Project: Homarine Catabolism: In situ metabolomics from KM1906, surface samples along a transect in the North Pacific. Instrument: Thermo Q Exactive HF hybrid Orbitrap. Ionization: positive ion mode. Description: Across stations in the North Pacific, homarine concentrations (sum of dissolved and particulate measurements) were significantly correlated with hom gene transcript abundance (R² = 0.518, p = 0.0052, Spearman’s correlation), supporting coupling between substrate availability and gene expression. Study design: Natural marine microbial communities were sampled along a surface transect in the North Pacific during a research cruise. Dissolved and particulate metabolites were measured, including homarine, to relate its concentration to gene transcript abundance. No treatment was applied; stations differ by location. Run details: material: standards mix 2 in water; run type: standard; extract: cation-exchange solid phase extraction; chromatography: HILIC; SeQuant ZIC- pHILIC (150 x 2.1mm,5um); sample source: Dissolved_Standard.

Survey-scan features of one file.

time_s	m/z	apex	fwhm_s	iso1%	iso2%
520	234.185	5.5e4	29	-	-
520	324.077	4.3e4	22	-	-
521	214.984	6.1e4	16	-	-
521	400.888	6.1e4	17	-	-
521	216.096	5.6e4	11	-	-
521	213.094	5.3e4	15	-	-
521	233.112	4.8e4	25	-	-
521	436.343	3.8e4	16	-	-
521	131.118	3.6e4	14	-	-
522	175.119	7.6e4	54	-	-
522	112.980	6.6e4	26	-	-
522	230.175	4.8e4	27	-	-
522	125.096	4.3e4	31	-	-
523	269.132	1.6e5	33	-	-
523	73.077	7.8e4	62	-	-
523	99.056	6.8e4	23	-	-
523	107.071	6.7e4	30	-	-
523	227.184	5.6e4	13	-	-
523	360.181	5.5e4	15	-	-
523	419.316	5.5e4	17	-	-
523	149.100	5.3e4	27	-	-
523	255.232	4.9e4	16	-	-
523	316.189	4.7e4	18	-	-
523	95.019	4.7e4	10	-	-
523	113.060	4.5e4	31	-	-
523	315.301	4.1e4	32	-	-
523	119.090	9.5e4	94	-	-
523	105.045	4.8e4	6	-	-
523	182.191	3.5e4	31	-	-
523	107.086	3.5e4	33	-	-
523	148.039	3.2e4	23	-	-
524	227.264	5.1e4	8	-	-
524	194.998	4.7e4	12	-	-
524	186.953	4.0e4	13	-	-
524	154.086	3.9e4	8	-	-
524	89.080	2.8e4	12	-	-
525	354.051	6.6e4	50	-	-
525	198.185	5.7e4	13	-	-
525	312.041	4.7e4	17	-	-
525	208.170	4.4e4	31	-	-
525	294.207	4.3e4	12	-	-
525	227.175	2.6e4	16	-	-
526	465.169	1.5e5	58	23	-
526	211.170	5.2e4	35	-	-
526	340.349	4.3e4	31	-	-
526	431.385	3.8e4	23	-	-
526	200.968	3.0e4	15	-	-
527	240.143	6.5e4	37	-	-
527	208.935	4.9e4	8	-	-
527	123.117	4.6e4	31	-	-
527	316.285	4.5e4	6	-	-
527	396.916	4.2e4	11	-	-
527	284.295	3.3e4	21	-	-
527	109.029	2.5e4	5	-	-
528	236.073	5.3e4	25	-	-
528	294.155	4.9e4	27	-	-
528	340.268	4.4e4	10	-	-
528	174.113	4.0e4	32	-	-
528	105.070	3.6e4	12	-	-
528	332.186	3.5e4	20	-	-
528	245.194	3.5e4	32	-	-
528	216.196	3.4e4	8	-	-
528	273.254	2.8e4	14	-	-
528	108.081	2.6e4	6	-	-
528	213.160	2.5e4	13	-	-
529	144.102	1.4e5	18	-	-
529	141.066	7.7e4	26	-	-
529	60.058	6.6e4	9	-	-
529	153.128	3.7e4	27	-	-
529	143.154	3.0e4	20	-	-
529	127.076	2.9e4	7	-	-
529	253.216	2.6e4	9	-	-
529	163.148	2.6e4	7	-	-
529	138.091	2.6e4	9	-	-
529	191.164	2.5e4	23	-	-
530	256.264	9.7e4	84	-	-
530	195.122	4.7e4	36	-	-
530	91.051	3.7e4	25	-	-
530	151.112	3.6e4	9	-	-
530	89.035	3.4e4	8	-	-
530	269.248	3.3e4	17	-	-
530	155.070	3.0e4	18	-	-
530	493.327	2.9e4	5	-	-
530	183.138	2.6e4	13	-	-
531	236.113	8.5e4	18	-	-
531	84.081	4.8e4	24	-	-
531	246.084	3.7e4	17	-	-
531	289.176	3.0e4	8	-	-
532	140.986	3.0e4	8	-	-
532	256.166	2.8e4	6	-	-
532	382.130	2.8e4	11	-	-
532	206.005	2.7e4	14	-	-
532	140.107	2.5e4	7	-	-
533	215.971	2.6e4	12	-	-
534	254.100	1.7e5	12	-	-
534	221.979	5.7e4	17	-	-
534	131.163	3.2e4	27	-	-
534	105.070	2.7e4	10	-	-
534	196.097	2.6e4	12	-	-
534	126.055	1.1e5	27	-	-
534	150.027	7.4e4	154	-	-
534	377.004	4.4e4	10	-	-
534	276.082	4.2e4	14	-	-
534	389.146	3.3e4	9	-	-
534	238.126	3.0e4	9	-	-
534	159.065	2.6e4	12	-	-
534	164.137	2.4e4	15	-	-
535	241.068	1.4e5	14	-	-
535	219.041	6.6e4	21	-	-
535	421.087	4.3e4	17	-	-
535	197.154	3.3e4	30	-	-
535	156.102	2.7e4	8	-	-
536	203.067	6.0e4	19	-	-
536	162.041	4.1e4	17	-	-
536	241.023	4.0e4	19	-	-
536	145.097	3.4e4	20	-	-
536	126.092	3.2e4	23	-	-
536	317.066	3.2e4	9	-	-
536	124.076	2.8e4	17	-	-
536	196.081	2.8e4	11	-	-
537	260.053	1.1e5	42	-	-
537	399.105	6.7e4	17	-	-
537	60.058	6.3e4	7	-	-
537	157.032	3.4e4	11	-	-
537	680.481	3.4e4	11	-	-
537	160.060	2.8e4	6	-	-
538	311.058	1.8e5	15	-	-
538	333.040	9.7e4	16	-	-
538	355.022	7.9e4	15	-	-
538	488.066	6.7e4	12	-	-
538	145.979	4.3e4	28	-	-
538	197.059	4.0e4	20	-	-
538	544.128	3.8e4	16	-	-
538	179.049	3.5e4	18	-	-
538	213.073	3.0e4	19	-	-
539	150.078	1.3e5	6	-	-
539	135.117	3.0e4	28	-	-
539	193.989	2.8e4	14	-	-
539	271.227	2.5e4	10	-	-
540	158.037	4.7e4	21	-	-
541	184.023	8.9e4	19	-	-
541	174.076	3.5e4	18	-	-
541	389.102	3.4e4	19	-	-
541	510.048	3.4e4	11	-	-
542	157.036	1.6e5	20	-	-
542	173.059	8.1e4	17	-	-
542	139.025	3.5e4	17	-	-
542	198.149	3.2e4	19	-	-
543	237.074	4.8e4	14	-	-
543	105.070	4.2e4	6	-	-
543	216.196	3.4e4	15	-	-
543	157.032	3.4e4	9	-	-
543	115.076	2.7e4	9	-	-
543	89.035	2.4e4	11	-	-
544	60.058	6.7e4	9	-	-
545	259.096	3.5e4	13	-	-
545	93.070	2.8e4	24	-	-
545	63.064	2.8e4	11	-	-
545	297.049	2.7e4	16	-	-
545	252.144	2.6e4	13	-	-
546	461.106	5.8e4	14	-	-
546	160.023	2.9e4	20	-	-
547	527.171	1.6e5	21	26	-
547	116.071	1.3e5	37	-	-
547	612.137	5.6e4	9	-	-
547	251.991	4.0e4	34	-	-
547	143.107	3.1e4	24	-	-
547	255.084	3.1e4	20	-	-
547	241.216	2.7e4	19	-	-
547	225.185	2.5e4	19	-	-
548	127.074	1.5e5	6	-	-
548	483.089	4.3e4	16	-	-
548	176.092	4.1e4	31	-	-
548	340.268	3.2e4	15	-	-
548	288.254	2.5e4	8	-	-
548	132.066	3.9e4	27	-	-
548	105.070	3.8e4	6	-	-
548	270.148	3.3e4	22	-	-
548	634.120	3.2e4	14	-	-
548	151.076	3.1e4	19	-	-
548	296.171	2.6e4	5	-	-
549	140.018	4.3e4	23	-	-
549	568.194	4.1e4	10	-	-
549	183.102	3.6e4	29	-	-
549	213.149	3.3e4	14	-	-
549	255.232	3.0e4	10	-	-
549	87.064	3.0e4	22	-	-
549	195.138	2.9e4	17	-	-
549	183.138	2.9e4	6	-	-
549	740.205	2.9e4	10	-	-
549	214.984	2.7e4	9	-	-
550	199.169	7.7e4	47	-	-
550	297.243	3.0e4	22	-	-
551	308.086	4.4e4	18	-	-
551	155.107	4.3e4	13	-	-
552	153.054	1.8e5	21	-	-
552	189.124	1.3e5	19	-	-
552	74.061	8.5e4	35	-	-
552	388.073	6.4e4	17	-	-
552	331.134	5.5e4	15	-	-
552	311.074	4.7e4	14	-	-
552	189.087	4.6e4	24	-	-
552	105.070	4.1e4	6	-	-
552	109.076	3.2e4	8	-	-
552	216.067	3.2e4	6	-	-
552	475.298	2.9e4	9	-	-
553	121.966	1.2e5	40	-	-
553	334.150	9.5e4	17	-	-
553	342.152	9.1e4	16	-	-
553	329.157	6.1e4	18	-	-
553	217.089	5.8e4	28	-	-
553	97.065	4.8e4	32	-	-
553	517.170	4.7e4	11	-	-
553	142.123	4.3e4	38	-	-
553	248.150	3.3e4	5	-	-
553	269.211	3.2e4	28	-	-
553	224.100	3.0e4	5	-	-
553	239.149	2.8e4	14	-	-
553	96.056	2.7e4	8	-	-
554	328.063	1.1e5	20	-	-
554	101.060	9.4e4	18	-	-
554	123.081	4.1e4	36	-	-
554	132.965	3.6e4	15	-	-
554	120.056	2.7e4	6	-	-
555	306.118	1.8e5	17	-	-
555	153.041	7.8e4	15	-	-
555	110.035	7.2e4	14	-	-
555	226.108	5.1e4	20	-	-
555	158.165	4.4e4	5	-	-
555	680.482	4.3e4	12	-	-
555	348.111	3.2e4	13	-	-
555	227.164	2.8e4	14	-	-
556	257.153	8.4e4	12	-	-
556	792.173	5.8e4	8	-	-
556	120.066	4.7e4	10	-	-
556	314.147	4.7e4	36	-	-
556	299.258	4.6e4	12	-	-
556	396.395	3.8e4	9	-	-
556	108.081	3.2e4	22	-	-
557	387.163	6.2e4	15	-	-
557	181.123	5.2e4	5	-	-
557	495.187	4.7e4	12	-	-
558	92.071	1.3e5	17	-	-
558	188.958	6.2e4	15	-	-
558	229.199	5.1e4	43	-	-
558	463.121	4.8e4	8	-	-
558	535.090	8.0e4	10	-	-
558	244.118	5.8e4	36	-	-
559	501.076	9.4e4	16	-	-
559	109.102	9.3e4	83	-	-
559	204.054	8.7e4	14	-	-
559	227.089	7.8e4	14	-	-
559	217.107	7.1e4	6	-	-
559	213.094	5.7e4	11	-	-
560	325.161	1.1e5	25	-	-
560	439.102	1.1e5	7	-	-
560	64.017	6.3e4	9	-	-
561	147.984	1.0e5	150	-	-
563	244.087	1.5e5	11	-	-
564	324.165	1.2e5	13	-	-
564	97.017	1.2e5	26	-	-
564	234.134	9.8e4	13	-	-
565	111.092	1.4e5	17	-	-
565	91.055	1.4e5	47	-	-
565	149.060	1.3e5	26	-	-
565	141.114	1.0e5	20	-	-
566	117.055	1.6e5	8	-	-
566	146.089	1.2e5	9	-	-
566	122.081	9.6e4	9	-	-
567	211.058	1.4e5	11	-	-
568	105.055	1.7e5	13	-	-
569	95.025	1.5e5	183	-	-
570	60.058	1.2e5	33	-	-
571	123.999	8.0e4	15	-	-
572	81.045	1.7e5	19	-	-
572	123.929	1.4e5	13	-	-
572	123.905	9.6e4	13	-	-
573	165.114	1.5e5	18	-	-
574	227.257	1.7e5	18	-	-
574	139.123	1.4e5	18	-	-
575	237.911	1.1e5	49	-	-
576	205.090	1.3e5	18	-	-
577	62.983	1.5e5	27	-	-
577	97.017	9.9e4	40	-	-
577	116.071	8.6e4	48	-	-
578	149.060	1.1e5	89	-	-
578	95.050	1.1e5	8	-	-
578	166.098	9.3e4	37	-	-
578	119.090	6.9e4	108	-	-
579	256.264	1.2e5	9	-	-
580	215.088	7.8e4	9	-	-
580	99.056	6.9e4	11	-	-
581	470.235	1.5e5	18	-	-
581	334.150	1.1e5	10	-	-
581	69.045	7.4e4	31	-	-
582	463.133	1.2e5	20	-	-
583	102.055	8.8e4	14	-	-
583	124.040	8.6e4	25	-	-
583	64.017	8.2e4	22	-	-
583	244.118	6.8e4	10	-	-
584	126.055	1.3e5	27	-	-
584	250.051	1.3e5	20	-	-
584	393.101	1.1e5	7	-	-
584	448.144	8.9e4	7	-	-
584	354.052	7.4e4	7	-	-
584	248.170	7.0e4	62	-	-
585	658.247	1.3e5	14	-	-
585	114.055	1.2e5	23	-	-
585	311.074	1.1e5	13	-	-
585	141.114	9.1e4	25	-	-
585	190.050	8.0e4	83	-	-
585	271.275	7.2e4	5	-	-
586	271.017	1.1e5	13	-	-
586	230.248	6.8e4	16	-	-
586	112.062	5.7e4	11	-	-
587	84.045	1.4e5	33	-	-
587	336.326	8.4e4	43	-	-
587	235.081	7.6e4	21	-	-
587	293.124	7.1e4	5	-	-
588	135.456	8.5e4	14	-	-
588	274.274	8.4e4	45	-	-
588	653.228	6.8e4	13	-	-
588	62.019	5.7e4	11	-	-
588	107.071	4.9e4	5	-	-
588	213.094	4.7e4	21	-	-
588	204.054	1.2e5	27	-	-
588	427.182	1.2e5	17	-	-
588	60.058	8.9e4	6	-	-
588	422.167	7.2e4	19	-	-
588	139.075	6.8e4	7	-	-
588	424.264	6.4e4	46	-	-
588	251.992	5.8e4	7	-	-
588	121.032	5.2e4	10	-	-
589	374.049	1.2e5	15	-	-
589	247.138	7.7e4	11	-	-
589	134.641	7.1e4	16	-	-
589	240.143	6.6e4	33	-	-
589	195.088	6.0e4	18	-	-
589	96.081	5.4e4	18	-	-
589	139.018	5.3e4	13	-	-
590	701.260	1.1e5	9	-	-
590	301.169	6.9e4	16	-	-
590	595.159	6.7e4	8	-	-
590	366.145	6.6e4	12	-	-
590	208.128	6.0e4	11	-	-
590	120.024	5.3e4	10	-	-
590	665.300	5.3e4	8	-	-
590	125.108	5.1e4	24	-	-
591	388.145	1.5e5	17	-	-
591	188.176	9.9e4	119	-	-
591	210.078	9.0e4	13	-	-
591	102.027	8.1e4	15	-	-
591	452.218	7.7e4	19	-	-
591	188.958	6.9e4	14	-	-
591	242.223	4.4e4	7	-	-
591	216.096	4.0e4	6	-	-
592	572.174	1.2e5	15	-	-
592	305.030	1.0e5	16	-	-
592	467.175	9.4e4	9	-	-
592	251.037	8.9e4	18	-	-
592	343.296	8.1e4	14	-	-
592	453.098	7.8e4	16	-	-
592	148.097	7.4e4	31	-	-
592	492.325	7.1e4	17	-	-
592	145.105	7.1e4	15	-	-
592	195.122	5.5e4	6	-	-
593	445.193	1.2e5	11	-	-
593	201.076	1.1e5	21	-	-
593	127.039	6.3e4	20	-	-
593	188.128	4.1e4	16	-	-
594	167.049	1.8e5	17	-	-
594	316.161	8.5e4	22	-	-
594	299.072	7.5e4	25	-	-
594	89.071	5.5e4	7	-	-
594	216.067	5.0e4	15	-	-
595	208.118	8.9e4	21	-	-
595	145.050	8.2e4	18	-	-
595	109.076	8.1e4	19	-	-
595	143.049	7.2e4	14	-	-
595	388.127	6.1e4	18	-	-
595	215.088	5.7e4	10	-	-
595	127.022	5.3e4	14	-	-
595	300.075	4.8e4	9	-	-
595	459.042	4.6e4	16	-	-
596	142.050	1.5e5	14	-	-
596	73.029	1.4e5	17	-	-
596	85.029	1.4e5	18	-	-
596	381.063	7.7e4	13	-	-
596	172.116	7.7e4	33	-	-
596	424.086	7.6e4	13	-	-
596	586.178	7.0e4	15	-	-
596	245.025	6.2e4	14	-	-
596	75.045	5.2e4	16	-	-
597	415.142	1.8e5	14	-	-
597	308.134	1.7e5	14	-	-
597	170.093	1.6e5	14	-	-
597	266.124	1.4e5	14	-	-
597	358.171	1.2e5	20	-	-
597	330.086	1.1e5	10	-	-
597	260.115	7.2e4	21	-	-
